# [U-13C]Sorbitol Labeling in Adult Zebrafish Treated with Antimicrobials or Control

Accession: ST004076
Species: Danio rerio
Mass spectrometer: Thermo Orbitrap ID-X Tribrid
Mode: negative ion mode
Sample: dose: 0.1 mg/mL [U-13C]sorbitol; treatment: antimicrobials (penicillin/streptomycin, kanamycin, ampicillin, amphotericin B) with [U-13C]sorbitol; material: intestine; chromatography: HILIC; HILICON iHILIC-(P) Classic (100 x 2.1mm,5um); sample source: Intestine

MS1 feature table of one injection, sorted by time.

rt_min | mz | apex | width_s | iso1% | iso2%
1.90 | 466.293 | 2.3e4 | 9 | 31 | -
1.90 | 462.299 | 1.8e4 | 23 | - | -
1.90 | 199.134 | 1.4e4 | 7 | - | -
1.90 | 132.951 | 1.3e4 | 3 | - | -
1.90 | 173.118 | 1.2e4 | 3 | - | -
1.90 | 253.217 | 9.0e3 | 10 | - | -
1.90 | 531.405 | 7.3e3 | 3 | - | -
1.90 | 568.362 | 6.2e3 | 5 | - | -
1.90 | 241.217 | 5.7e3 | 12 | - | -
1.90 | 87.003 | 5.3e3 | 8 | - | -
1.90 | 532.279 | 4.2e4 | 4 | - | -
1.90 | 329.233 | 9.5e3 | 4 | - | -
1.90 | 288.127 | 7.3e3 | 4 | - | -
1.90 | 549.301 | 6.7e3 | 4 | - | -
1.91 | 199.170 | 8.0e3 | 18 | - | -
1.91 | 372.166 | 4.7e3 | 3 | - | -
1.92 | 242.176 | 8.1e3 | 6 | - | -
1.92 | 102.056 | 7.0e3 | 2 | - | -
1.92 | 533.331 | 7.1e3 | 4 | - | -
1.93 | 297.076 | 1.2e4 | 5 | - | -
1.93 | 612.335 | 9.5e3 | 2 | - | -
1.93 | 295.191 | 6.3e3 | 9 | - | -
1.93 | 410.149 | 5.5e3 | 3 | - | -
1.94 | 171.066 | 9.9e3 | 5 | - | -
1.95 | 531.256 | 3.8e4 | 4 | - | -
1.95 | 461.250 | 1.7e4 | 5 | - | -
1.95 | 531.391 | 1.3e4 | 2 | - | -
1.95 | 790.539 | 1.1e4 | 3 | - | -
1.95 | 193.108 | 1.9e4 | 3 | - | -
1.95 | 508.342 | 1.8e4 | 6 | - | -
1.95 | 314.106 | 9.2e3 | 2 | - | -
1.96 | 220.065 | 4.3e4 | 14 | - | -
1.96 | 241.144 | 4.0e4 | 11 | - | -
1.96 | 380.175 | 2.4e4 | 13 | - | -
1.96 | 136.991 | 1.2e4 | 3 | - | -
1.96 | 112.999 | 1.0e4 | 5 | - | -
1.96 | 235.084 | 8.8e3 | 3 | - | -
1.97 | 157.050 | 1.4e5 | 7 | - | -
1.97 | 187.097 | 6.7e4 | 17 | - | -
1.97 | 409.236 | 4.8e4 | 13 | - | -
1.97 | 320.153 | 3.2e4 | 13 | - | -
1.97 | 381.192 | 3.0e4 | 4 | - | -
1.97 | 437.267 | 2.9e4 | 4 | - | -
1.97 | 267.586 | 2.6e4 | 6 | - | -
1.97 | 251.013 | 2.2e4 | 7 | - | -
1.97 | 428.211 | 1.9e4 | 13 | - | -
1.97 | 117.056 | 1.7e4 | 6 | - | -
1.97 | 534.185 | 1.5e4 | 5 | - | -
1.97 | 459.225 | 1.4e4 | 3 | - | -
1.97 | 131.071 | 1.2e4 | 17 | - | -
1.97 | 330.136 | 1.2e4 | 4 | - | -
1.97 | 145.051 | 1.1e4 | 5 | - | -
1.97 | 516.291 | 1.1e5 | 13 | - | -
1.97 | 531.263 | 9.7e4 | 14 | - | -
1.97 | 96.969 | 8.1e4 | 15 | - | -
1.97 | 242.049 | 7.9e4 | 20 | - | -
1.97 | 173.423 | 5.6e4 | 6 | - | -
1.97 | 408.206 | 3.1e4 | 11 | - | -
1.97 | 267.104 | 2.5e4 | 3 | - | -
1.97 | 531.232 | 2.4e4 | 6 | - | -
1.97 | 536.303 | 2.4e4 | 5 | - | -
1.97 | 497.293 | 1.9e4 | 4 | - | -
1.97 | 512.268 | 1.7e4 | 5 | - | -
1.97 | 494.326 | 1.6e4 | 4 | - | -
1.97 | 332.154 | 1.5e4 | 10 | - | -
1.97 | 372.185 | 1.4e4 | 5 | - | -
1.97 | 360.185 | 9.3e3 | 3 | - | -
1.98 | 228.033 | 1.0e5 | 19 | 9 | -
1.98 | 267.090 | 6.9e4 | 8 | 22 | -
1.98 | 378.232 | 3.4e4 | 13 | - | -
1.98 | 546.280 | 2.8e4 | 13 | - | -
1.98 | 530.910 | 2.5e4 | 13 | 76 | -
1.98 | 335.087 | 2.5e4 | 4 | - | -
1.98 | 291.110 | 2.3e4 | 9 | - | -
1.98 | 477.282 | 2.3e4 | 6 | - | -
1.98 | 502.292 | 2.2e4 | 15 | - | -
1.98 | 201.025 | 1.4e4 | 9 | - | -
1.99 | 496.268 | 4.3e4 | 12 | - | -
1.99 | 254.049 | 3.0e4 | 3 | - | -
1.99 | 94.980 | 2.6e4 | 8 | - | -
1.99 | 146.025 | 2.0e4 | 13 | - | -
1.99 | 284.267 | 1.7e4 | 8 | - | -
1.99 | 174.956 | 1.2e4 | 13 | - | -
1.99 | 121.031 | 1.2e4 | 5 | - | -
1.99 | 385.187 | 1.1e4 | 7 | - | -
1.99 | 531.344 | 8.1e4 | 7 | 31 | -
1.99 | 262.075 | 5.8e4 | 17 | - | -
1.99 | 78.959 | 3.2e4 | 5 | - | -
1.99 | 112.052 | 2.5e4 | 4 | - | -
1.99 | 362.237 | 2.2e4 | 11 | - | -
1.99 | 335.097 | 1.4e4 | 3 | - | -
1.99 | 87.003 | 1.3e4 | 3 | - | -
1.99 | 113.061 | 1.3e4 | 8 | - | -
1.99 | 392.175 | 8.7e3 | 2 | - | -
2.00 | 524.300 | 1.4e5 | 17 | - | -
2.00 | 500.285 | 8.8e4 | 9 | - | -
2.00 | 532.334 | 8.0e4 | 20 | 13 | -
2.00 | 159.066 | 3.1e4 | 3 | - | -
2.00 | 476.233 | 2.5e4 | 11 | - | -
2.00 | 105.970 | 2.2e4 | 9 | - | -
2.00 | 156.998 | 1.7e4 | 10 | - | -
2.00 | 418.227 | 1.7e4 | 5 | - | -
2.00 | 410.239 | 1.6e4 | 4 | - | -
2.00 | 308.153 | 1.5e4 | 8 | - | -
2.00 | 130.944 | 1.4e4 | 16 | - | -
2.00 | 88.004 | 1.4e4 | 19 | - | -
2.00 | 389.183 | 1.3e4 | 5 | - | -
2.00 | 199.097 | 1.3e4 | 9 | - | -
2.00 | 374.201 | 1.2e4 | 4 | - | -
2.00 | 305.106 | 1.2e4 | 5 | - | -
2.00 | 129.019 | 1.2e4 | 3 | - | -
2.01 | 133.077 | 4.4e4 | 20 | - | -
2.01 | 259.580 | 4.3e4 | 7 | - | -
2.01 | 180.030 | 2.4e4 | 20 | - | -
2.01 | 128.035 | 2.0e4 | 6 | - | -
2.01 | 305.116 | 2.0e4 | 8 | - | -
2.01 | 746.512 | 1.8e4 | 2 | - | -
2.01 | 533.330 | 1.4e4 | 4 | - | -
2.01 | 80.975 | 1.3e4 | 4 | - | -
2.01 | 532.279 | 1.6e5 | 12 | - | -
2.01 | 532.272 | 4.8e4 | 5 | - | -
2.01 | 536.305 | 3.0e4 | 7 | - | -
2.01 | 350.098 | 2.7e4 | 5 | - | -
2.01 | 531.520 | 2.4e4 | 11 | - | -
2.01 | 365.183 | 2.2e4 | 13 | - | -
2.01 | 274.112 | 1.6e4 | 17 | - | -
2.01 | 288.091 | 1.5e4 | 6 | - | -
2.01 | 259.088 | 1.4e4 | 7 | - | -
2.01 | 340.099 | 1.1e4 | 7 | - | -
2.01 | 192.066 | 8.9e3 | 3 | - | -
2.02 | 548.298 | 7.5e4 | 18 | - | -
2.02 | 397.186 | 4.6e4 | 11 | - | -
2.02 | 790.538 | 2.9e4 | 5 | - | -
2.02 | 436.237 | 2.2e4 | 13 | - | -
2.02 | 538.319 | 2.1e4 | 10 | - | -
2.02 | 228.080 | 1.8e4 | 3 | - | -
2.02 | 202.079 | 1.8e4 | 7 | - | -
2.02 | 260.060 | 1.7e4 | 3 | - | -
2.02 | 132.923 | 1.3e4 | 2 | - | -
2.02 | 298.112 | 1.2e4 | 6 | - | -
2.03 | 532.322 | 1.7e5 | 9 | - | -
2.03 | 162.982 | 5.5e4 | 22 | - | -
2.03 | 171.102 | 4.7e4 | 13 | - | -
2.03 | 525.303 | 3.6e4 | 17 | - | -
2.03 | 531.236 | 2.9e4 | 6 | - | -
2.03 | 531.686 | 2.6e4 | 6 | - | -
2.03 | 531.385 | 2.6e4 | 8 | - | -
2.03 | 296.096 | 2.4e4 | 4 | - | -
2.03 | 252.572 | 2.1e4 | 5 | - | -
2.03 | 350.175 | 2.0e4 | 3 | - | -
2.03 | 96.960 | 1.9e4 | 7 | - | -
2.03 | 487.274 | 1.4e4 | 7 | - | -
2.03 | 260.096 | 1.3e4 | 3 | - | -
2.03 | 454.285 | 9.7e3 | 3 | - | -
2.03 | 132.951 | 4.0e4 | 16 | - | -
2.03 | 272.096 | 3.2e4 | 7 | - | -
2.03 | 348.185 | 2.6e4 | 10 | - | -
2.03 | 348.148 | 2.2e4 | 14 | - | -
2.03 | 252.054 | 2.2e4 | 5 | - | -
2.03 | 378.159 | 1.5e4 | 15 | - | -
2.03 | 396.185 | 1.3e4 | 3 | - | -
2.04 | 264.091 | 8.8e4 | 17 | - | -
2.04 | 334.095 | 7.7e4 | 19 | - | -
2.04 | 289.101 | 6.3e4 | 17 | - | -
2.04 | 350.164 | 3.6e4 | 10 | - | -
2.04 | 306.138 | 2.1e4 | 9 | - | -
2.04 | 308.117 | 2.0e4 | 6 | - | -
2.04 | 185.082 | 1.8e4 | 13 | - | -
2.04 | 434.237 | 1.8e4 | 17 | - | -
2.04 | 543.299 | 1.5e4 | 8 | - | -
2.04 | 435.252 | 1.4e4 | 5 | - | -
2.04 | 394.227 | 1.2e4 | 3 | - | -
2.05 | 304.112 | 6.7e4 | 20 | - | -
2.05 | 78.959 | 5.2e4 | 11 | - | -
2.05 | 531.248 | 5.1e4 | 11 | - | -
2.05 | 217.003 | 4.1e4 | 19 | - | -
2.05 | 175.061 | 3.3e4 | 4 | - | -
2.05 | 426.195 | 2.1e4 | 13 | - | -
2.05 | 147.030 | 2.0e4 | 6 | - | -
2.05 | 115.076 | 2.0e4 | 20 | - | -
2.05 | 121.039 | 1.6e4 | 4 | - | -
2.05 | 136.991 | 1.5e4 | 11 | - | -
2.05 | 262.112 | 1.3e4 | 2 | - | -
2.05 | 133.326 | 1.2e4 | 2 | - | -
2.05 | 207.060 | 1.8e5 | 19 | 12 | -
2.05 | 613.303 | 5.1e4 | 10 | - | -
2.05 | 518.288 | 4.5e4 | 15 | - | -
2.05 | 121.031 | 2.5e4 | 2 | - | -
2.05 | 363.168 | 2.3e4 | 12 | - | -
2.05 | 400.180 | 1.3e4 | 19 | - | -
2.06 | 535.312 | 2.9e4 | 4 | - | -
2.06 | 506.324 | 2.4e4 | 10 | - | -
2.06 | 555.350 | 2.0e4 | 12 | - | -
2.06 | 599.320 | 1.7e4 | 6 | - | -
2.06 | 459.226 | 1.4e4 | 6 | - | -
2.06 | 408.221 | 1.4e4 | 15 | - | -
2.06 | 211.060 | 1.3e4 | 3 | - | -
2.06 | 314.107 | 1.2e4 | 3 | - | -
2.06 | 156.005 | 1.2e4 | 3 | - | -
2.06 | 350.108 | 1.1e4 | 4 | - | -
